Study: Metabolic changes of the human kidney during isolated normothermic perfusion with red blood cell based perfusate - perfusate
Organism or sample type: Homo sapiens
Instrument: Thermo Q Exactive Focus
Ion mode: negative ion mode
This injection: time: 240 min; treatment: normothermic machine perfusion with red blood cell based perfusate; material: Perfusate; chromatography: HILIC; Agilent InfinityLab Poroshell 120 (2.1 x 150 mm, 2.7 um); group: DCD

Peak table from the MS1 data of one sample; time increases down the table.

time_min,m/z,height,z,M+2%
12.76,718.794,4.9e4,-,-
12.76,408.867,4.2e4,-,-
12.76,444.900,4.0e4,-,-
12.76,136.991,3.9e4,-,-
12.77,174.896,2.3e5,-,-
12.77,140.981,1.2e5,-,-
12.77,248.960,1.1e5,-,-
12.77,294.904,9.5e4,-,-
12.77,254.897,6.8e4,-,-
12.77,681.968,4.7e4,-,-
12.77,492.890,4.6e4,-,-
12.77,278.815,4.0e4,-,-
12.78,188.939,2.5e5,-,-
12.78,430.849,6.2e4,-,-
12.78,250.145,5.9e4,-,-
12.78,344.319,5.4e4,-,-
12.78,434.919,4.9e4,-,-
12.78,311.086,4.6e4,-,-
12.78,250.939,4.1e4,-,-
12.78,432.840,8.0e4,-,-
12.78,254.371,6.0e4,-,-
12.78,173.958,5.9e4,-,-
12.78,87.045,5.5e4,-,-
12.78,254.961,4.5e4,-,-
12.78,140.138,4.1e4,-,-
12.78,111.947,3.7e4,-,-
12.78,119.947,3.5e4,-,-
12.80,80.012,2.1e5,-,-
12.80,253.217,5.6e4,-,-
12.80,347.020,3.9e4,-,-
12.80,196.866,8.2e4,-,-
12.80,177.983,5.5e4,-,-
12.80,658.774,4.4e4,-,-
12.80,265.148,4.4e4,-,-
12.81,190.955,5.7e4,-,-
12.81,118.969,2.7e4,-,-
12.81,314.908,2.5e5,-,-
12.81,134.865,6.3e4,-,-
12.81,293.176,5.2e4,-,-
12.81,159.939,5.0e4,-,-
12.81,178.963,4.9e4,-,-
12.82,182.988,1.6e5,-,-
12.82,82.003,1.1e5,-,-
12.82,428.021,4.5e4,-,-
12.82,288.082,4.0e4,-,-
12.82,302.947,4.0e4,-,-
12.82,183.005,3.9e4,-,-
12.82,76.979,5.5e4,-,-
12.83,219.175,5.6e4,-,-
12.83,370.077,8.7e4,-,-
12.83,250.145,5.1e4,-,-
12.83,169.011,5.1e4,-,-
12.83,188.059,4.6e4,-,-
12.83,315.254,2.8e4,-,-
12.84,132.868,9.1e4,-,-
12.84,164.011,6.0e4,-,-
12.84,143.071,5.2e4,-,-
12.84,605.957,2.8e4,-,-
12.84,191.056,3.6e4,-,-
12.84,312.880,2.9e4,-,-
12.85,164.978,1.5e5,-,-
12.85,485.026,5.9e4,-,-
12.85,137.996,4.9e4,-,-
12.85,141.904,4.0e4,-,-
12.85,418.893,3.6e4,-,-
12.85,317.976,3.3e4,-,-
12.85,325.184,3.1e4,-,-
12.86,274.916,1.8e5,-,-
12.86,392.042,8.9e4,-,-
12.86,293.926,4.6e4,-,-
12.86,250.939,3.6e4,-,-
12.86,514.843,3.2e4,-,-
12.86,127.897,2.8e4,-,-
12.87,159.077,1.0e5,-,-
12.87,217.003,8.3e4,-,-
12.87,197.013,8.3e4,-,-
12.87,162.978,5.7e4,-,-
12.87,221.104,4.2e4,-,-
12.87,141.054,6.0e4,-,-
12.87,241.217,5.0e4,-,-
12.87,74.033,4.2e4,-,-
12.87,330.999,3.3e4,-,-
12.88,115.007,2.5e5,-,-
12.88,703.951,3.1e4,-,-
12.88,196.863,6.1e4,-,-
12.88,116.962,3.1e4,-,-
12.89,178.980,4.5e4,-,-
12.89,138.936,4.3e4,-,-
12.89,119.070,5.8e4,-,-
12.89,76.979,5.2e4,-,-
12.89,187.072,4.7e4,-,-
12.89,138.999,4.7e4,-,-
12.89,243.135,3.6e4,-,-
12.89,145.077,3.1e4,-,-
12.90,410.858,6.0e4,-,-
12.90,151.040,4.4e4,-,-
12.90,125.900,3.5e4,-,-
12.90,113.024,3.1e4,-,-
12.90,466.014,1.2e5,-,-
12.90,145.051,4.2e4,-,-
12.90,486.021,3.9e4,-,-
12.90,157.091,3.3e4,-,-
12.90,452.080,2.9e4,-,-
12.91,308.060,1.3e5,-,-
12.91,196.865,6.7e4,-,-
12.91,236.971,3.0e4,-,-
12.91,119.061,2.8e4,-,-
12.92,570.848,1.7e5,-,-
12.92,174.899,6.5e4,-,-
12.92,76.970,5.0e4,-,-
12.92,122.967,3.2e4,-,-
12.92,140.138,2.9e4,-,-
12.92,306.875,2.8e4,-,-
12.93,154.015,3.1e4,-,-
12.94,329.030,5.0e4,-,-
12.94,119.070,4.0e4,-,-
12.94,96.986,3.3e4,-,-
12.94,371.063,3.2e4,-,-
12.94,85.999,3.2e4,-,-
12.94,647.784,2.9e4,-,-
12.94,103.004,7.0e4,-,-
12.94,147.049,4.6e4,-,-
12.94,158.970,4.5e4,-,-
12.94,166.957,4.5e4,-,-
12.94,116.035,4.3e4,-,-
12.94,256.905,4.2e4,-,-
12.94,156.893,3.8e4,-,-
12.94,214.911,3.3e4,-,-
12.94,183.004,3.0e4,-,-
12.95,195.051,7.6e4,-,-
12.95,204.913,2.9e4,-,-
12.95,139.080,3.2e4,-,-
12.95,406.840,3.1e4,-,-
12.96,235.953,7.8e4,-,-
12.96,189.077,7.6e4,-,-
12.96,82.003,5.8e4,-,-
12.96,343.820,2.9e4,-,-
12.96,150.002,2.8e4,-,-
12.96,134.973,1.4e5,-,-
12.96,87.045,5.2e4,-,-
12.96,399.837,3.2e4,-,-
12.97,229.119,1.0e5,-,-
12.97,186.077,9.7e4,-,-
12.97,174.041,3.8e4,-,-
12.97,128.951,3.1e4,-,-
12.98,247.990,1.8e5,-,-
12.98,239.016,1.7e5,-,-
12.98,100.010,1.0e5,-,-
12.98,162.041,9.4e4,-,-
12.98,205.071,5.7e4,-,-
12.98,163.024,1.4e5,-,-
12.98,117.019,9.3e4,-,-
12.98,132.030,4.2e4,-,-
12.98,79.957,3.5e4,-,-
12.99,161.045,2.4e5,-,-
12.99,157.050,1.4e5,-,-
12.99,98.967,5.9e4,-,-
12.99,253.217,3.2e4,-,-
12.99,158.046,7.6e4,-,-
12.99,290.088,2.9e4,-,-
13.00,119.071,3.7e4,-,-
13.00,161.108,3.6e4,-,-
13.00,221.066,3.1e4,-,-
13.00,151.040,2.8e4,-,-
13.00,123.902,1.2e5,-,-
13.00,125.900,4.4e4,-,-
13.01,123.022,1.0e5,-,-
13.01,176.064,6.6e4,-,-
13.01,115.004,4.6e4,-,-
13.01,370.061,1.8e5,-,-
13.01,192.911,3.9e4,-,-
13.01,272.883,3.1e4,-,-
13.02,315.041,2.3e5,1,-
13.02,177.040,1.5e5,-,-
13.02,205.035,1.5e5,-,-
13.02,357.103,1.1e5,-,-
13.02,348.104,9.9e4,-,-
13.02,191.055,7.9e4,-,-
13.02,140.987,7.4e4,-,-
13.02,370.077,5.9e4,-,-
13.02,290.077,3.4e4,-,-
13.02,113.024,3.1e4,-,-
13.02,188.966,2.9e4,-,-
13.02,284.920,2.9e4,-,-
13.03,133.014,1.6e5,-,-
13.03,197.012,5.3e4,-,-
13.03,175.024,3.5e4,-,-
13.03,353.010,3.1e4,-,-
13.03,159.030,3.2e4,-,-
13.03,88.012,3.1e4,-,-
13.03,201.123,2.8e4,-,-
13.04,141.062,2.0e5,-,-
13.04,172.901,8.7e4,-,-
13.04,202.035,4.9e4,-,-
13.04,143.035,3.6e4,-,-
13.04,293.087,3.6e4,-,-
13.04,289.076,2.1e5,-,-
13.04,190.035,8.5e4,-,-
13.04,149.009,6.3e4,-,-
13.04,343.994,5.3e4,-,-
13.04,209.030,4.1e4,-,-
13.04,834.734,2.7e4,-,-
13.05,80.975,2.5e5,-,-
13.05,174.899,8.5e4,-,-
13.05,270.062,5.6e4,-,-
13.05,315.254,2.8e4,-,-
13.05,234.379,2.7e4,-,-
13.05,141.061,1.9e5,-,-
13.05,172.088,3.8e4,-,-
13.06,548.866,2.3e5,-,-
13.06,174.892,2.1e5,-,-
13.06,214.911,3.8e4,-,-
13.06,605.956,3.5e4,-,-
13.06,173.282,2.8e4,-,-
13.07,193.911,5.5e4,-,-
13.07,252.944,2.8e4,-,-
13.08,111.009,8.6e4,-,-
13.08,210.088,3.1e4,-,-
13.09,659.986,5.0e4,-,-
13.10,156.894,4.3e4,-,-
13.10,178.963,3.7e4,-,-
13.11,94.990,7.4e4,-,-
13.11,221.066,3.1e4,-,-
13.12,292.893,7.9e4,-,-
13.12,151.040,3.2e4,-,-
13.12,388.876,7.1e4,-,-
13.12,145.051,3.3e4,-,-
13.12,119.061,3.0e4,-,-
13.13,193.024,6.4e4,-,-
13.13,185.154,3.2e4,-,-
13.13,348.104,9.6e4,-,-
13.13,165.951,5.4e4,-,-
13.13,138.936,2.9e4,-,-
13.14,188.966,3.1e4,-,-
13.14,125.900,4.1e4,-,-
13.15,174.893,2.5e5,-,-
13.15,141.061,1.2e5,-,-
13.15,151.061,3.3e4,-,-
13.15,201.123,2.8e4,-,-
13.15,159.077,3.3e4,-,-
13.17,290.897,1.9e5,-,-
13.17,175.022,7.2e4,-,-
13.17,178.963,2.9e4,-,-
13.17,201.025,5.3e4,-,-
13.17,234.379,2.9e4,-,-
13.17,192.911,2.8e4,-,-
13.18,88.988,2.2e5,-,-
13.18,253.217,2.9e4,-,-
13.18,149.108,3.2e4,-,-
13.20,140.971,1.1e5,-,-
13.20,181.071,3.0e4,-,-
13.21,467.047,6.6e4,-,-
13.22,174.907,5.5e4,-,-
13.22,100.010,6.5e4,-,-
13.22,158.127,2.9e4,-,-
13.23,78.959,2.3e5,-,-
13.24,287.397,4.5e4,-,-
13.24,178.927,3.2e4,-,-
13.25,95.980,9.7e4,-,-
13.25,332.909,1.0e5,-,-
13.25,125.900,4.0e4,-,-
13.25,151.061,3.6e4,-,-
13.25,172.088,3.1e4,-,-
13.25,179.056,3.0e4,-,-
13.26,105.019,1.2e5,-,-
13.26,207.014,4.7e4,-,-
13.26,119.069,5.0e4,-,-
13.26,185.154,3.1e4,-,-
13.26,318.360,2.9e4,-,-
13.27,746.808,3.4e4,-,-
13.27,307.876,3.2e4,-,-
13.27,76.979,3.3e4,-,-
13.27,173.073,2.9e4,-,-
13.29,125.900,3.2e4,-,-
13.30,176.183,2.9e4,-,-
13.30,308.900,3.0e4,-,-
13.31,125.900,3.5e4,-,-
13.32,162.960,3.2e4,-,-
13.32,98.972,3.0e4,-,-
13.33,176.655,2.9e4,-,-
13.33,173.282,2.8e4,-,-
13.34,291.895,1.1e5,-,-
13.34,351.924,1.9e5,-,-
13.34,119.000,4.9e4,-,-
13.34,145.050,3.7e4,-,-
13.35,78.958,1.7e5,-,-
13.35,125.900,3.3e4,-,-
13.35,182.997,3.0e4,-,-
13.35,156.893,4.1e4,-,-
13.35,159.077,2.8e4,-,-
13.36,169.086,2.9e4,-,-
13.37,136.991,5.0e4,-,-
13.37,174.891,4.5e4,-,-
13.37,125.900,3.7e4,-,-
13.38,140.972,6.4e4,-,-
13.38,85.029,6.2e4,-,-
13.38,154.966,3.5e4,-,-
13.39,141.062,6.6e4,-,-
13.40,174.907,5.0e4,-,-
13.40,76.979,3.8e4,-,-
13.41,194.409,6.3e4,-,-
13.41,200.953,1.2e5,-,-
13.42,406.840,3.8e4,-,-
13.43,174.893,2.3e5,-,-
13.45,196.915,5.3e4,-,-
13.45,276.886,3.4e4,-,-
13.45,76.979,3.3e4,-,-
13.45,151.061,2.8e4,-,-
13.45,140.972,5.8e4,-,-
13.46,182.997,3.1e4,-,-
13.47,96.977,6.6e4,-,-
13.47,118.999,4.0e4,-,-
13.47,172.088,3.5e4,-,-
13.47,145.077,3.1e4,-,-
13.48,78.959,1.9e5,-,-
13.48,111.000,6.1e4,-,-
13.48,256.939,3.1e4,-,-
13.48,174.012,6.4e4,-,-
13.48,119.070,5.2e4,-,-
13.49,256.947,3.6e4,-,-
13.49,119.001,5.1e4,-,-
13.50,123.022,1.0e5,-,-
13.50,123.989,4.2e4,-,-
13.50,125.900,3.7e4,-,-
13.50,76.970,6.1e4,-,-
13.50,175.005,5.3e4,-,-
13.51,352.924,1.9e5,-,-
13.51,724.827,2.8e4,-,-
13.52,80.975,2.2e5,-,-
13.53,76.979,4.3e4,-,-
13.54,109.041,1.2e5,-,-
13.54,318.361,3.0e4,-,-
13.54,583.974,4.8e4,-,-
13.54,201.123,3.4e4,-,-
13.54,158.956,3.3e4,-,-
13.56,76.970,5.6e4,-,-
13.58,141.063,4.4e4,-,-
13.59,78.959,2.3e5,-,-
13.60,196.915,5.5e4,-,-
13.60,175.012,3.0e4,-,-
13.61,445.034,3.4e4,-,-
13.61,76.970,6.1e4,-,-
13.62,175.020,2.3e5,-,-
13.63,119.070,4.3e4,-,-
13.63,125.900,3.6e4,-,-
13.64,191.055,3.1e4,-,-
13.65,174.893,2.4e5,-,-
13.66,131.071,5.6e4,-,-
13.66,175.006,5.0e4,-,-
13.67,252.944,3.1e4,-,-
13.68,96.977,7.1e4,-,-
13.68,164.011,2.9e4,-,-
13.68,187.098,2.8e4,-,-
13.71,272.924,1.0e5,-,-
13.71,140.973,4.3e4,-,-
13.71,159.077,3.0e4,-,-
13.72,156.895,3.3e4,-,-
13.73,84.009,4.6e4,-,-
13.74,78.958,2.5e5,-,-
13.74,199.957,3.3e4,-,-
13.74,172.088,2.8e4,-,-
13.74,179.056,2.8e4,-,-
13.75,90.010,2.9e4,-,-
13.76,464.036,1.7e5,-,-
13.78,125.900,3.8e4,-,-
13.79,119.070,4.5e4,-,-
13.79,78.958,2.3e5,-,-
13.80,175.007,3.8e4,-,-
13.81,76.970,6.4e4,-,-
13.81,140.986,6.0e4,-,-
13.81,182.997,3.0e4,-,-
13.82,638.006,7.4e4,-,-
13.82,256.947,3.8e4,-,-
13.82,174.892,1.7e5,-,-
13.83,179.056,2.7e4,-,-
13.83,174.895,2.5e5,-,-
13.83,96.977,7.1e4,-,-
13.84,76.979,3.2e4,-,-
13.85,444.032,2.3e5,-,-
13.85,202.035,2.8e4,-,-
13.87,78.958,2.3e5,-,-
13.87,113.024,2.8e4,-,-
13.88,175.006,4.0e4,-,-
13.88,76.979,3.5e4,-,-
13.89,125.900,3.7e4,-,-
13.90,407.839,3.3e4,-,-
13.90,175.018,2.3e5,-,-
13.90,141.062,4.0e4,-,-
13.91,256.939,3.1e4,-,-
13.92,174.893,2.2e5,-,-
13.93,159.077,3.0e4,-,-
13.95,176.064,3.3e4,-,-
13.96,141.063,3.8e4,-,-
13.96,174.908,4.2e4,-,-
13.97,78.958,2.2e5,-,-
13.97,96.977,6.6e4,-,-
14.00,123.022,1.0e5,-,-
14.00,125.900,3.3e4,-,-
14.03,76.970,6.1e4,-,-
14.03,125.900,3.8e4,-,-
